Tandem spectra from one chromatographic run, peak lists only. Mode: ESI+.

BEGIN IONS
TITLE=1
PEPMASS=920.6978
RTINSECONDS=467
247.929 15
321.925 14
453.948 16
454.929 10
543.960 11
565.964 11
677.976 23
678.973 17
789.985 30
920.686 100
END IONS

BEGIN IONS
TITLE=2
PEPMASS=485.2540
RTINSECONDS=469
141.115 9
142.935 8
177.106 5
195.122 29
221.147 6
227.049 4
257.239 4
405.359 6
406.390 10
485.250 100
END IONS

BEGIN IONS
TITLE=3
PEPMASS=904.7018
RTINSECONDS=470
173.154 11
180.005 6
231.197 14
233.164 6
289.250 6
383.312 12
485.239 12
549.461 6
601.428 8
904.693 100
END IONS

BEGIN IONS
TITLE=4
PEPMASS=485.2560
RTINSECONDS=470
141.112 5
142.939 4
178.110 2
195.119 5
405.294 3
405.353 3
406.387 5
424.864 3
436.395 2
485.250 100
END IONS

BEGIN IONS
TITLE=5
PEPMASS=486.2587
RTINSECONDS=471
76.980 10
141.171 11
142.937 34
177.111 11
195.121 33
308.217 11
376.292 10
406.385 21
484.366 17
486.252 100
END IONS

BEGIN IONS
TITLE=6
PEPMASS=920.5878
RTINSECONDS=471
321.932 13
383.311 100
433.943 15
463.269 50
485.252 32
545.947 17
565.960 18
677.978 41
789.988 47
807.993 14
END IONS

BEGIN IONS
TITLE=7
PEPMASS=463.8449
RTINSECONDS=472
115.111 6
173.155 8
272.194 6
383.312 100
384.315 21
385.316 7
452.846 8
455.326 19
455.831 18
463.839 8
END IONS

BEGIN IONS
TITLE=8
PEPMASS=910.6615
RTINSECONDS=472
115.113 3
173.151 3
201.141 3
232.207 2
378.353 3
458.310 3
485.251 2
906.706 10
907.702 6
910.650 100
END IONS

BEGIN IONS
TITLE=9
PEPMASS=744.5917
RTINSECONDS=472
115.111 8
117.092 12
173.152 34
214.157 9
231.194 15
233.173 9
243.176 10
269.715 9
727.557 20
744.581 100
END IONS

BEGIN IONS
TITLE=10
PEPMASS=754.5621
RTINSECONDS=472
115.112 19
173.152 17
231.196 8
233.174 11
365.134 9
750.545 8
751.571 81
752.073 87
752.571 50
754.552 100
END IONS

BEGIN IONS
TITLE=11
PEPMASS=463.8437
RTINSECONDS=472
115.111 10
173.152 25
301.216 9
383.311 100
384.316 25
452.846 15
455.325 30
455.829 18
456.330 9
463.837 23
END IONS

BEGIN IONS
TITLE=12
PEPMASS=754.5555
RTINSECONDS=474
115.111 13
117.090 11
173.152 17
231.192 7
743.561 9
750.544 7
751.572 86
752.075 100
752.576 49
754.554 77
END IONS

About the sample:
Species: Homo sapiens
Mass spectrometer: maXis
Material: skin swab
Data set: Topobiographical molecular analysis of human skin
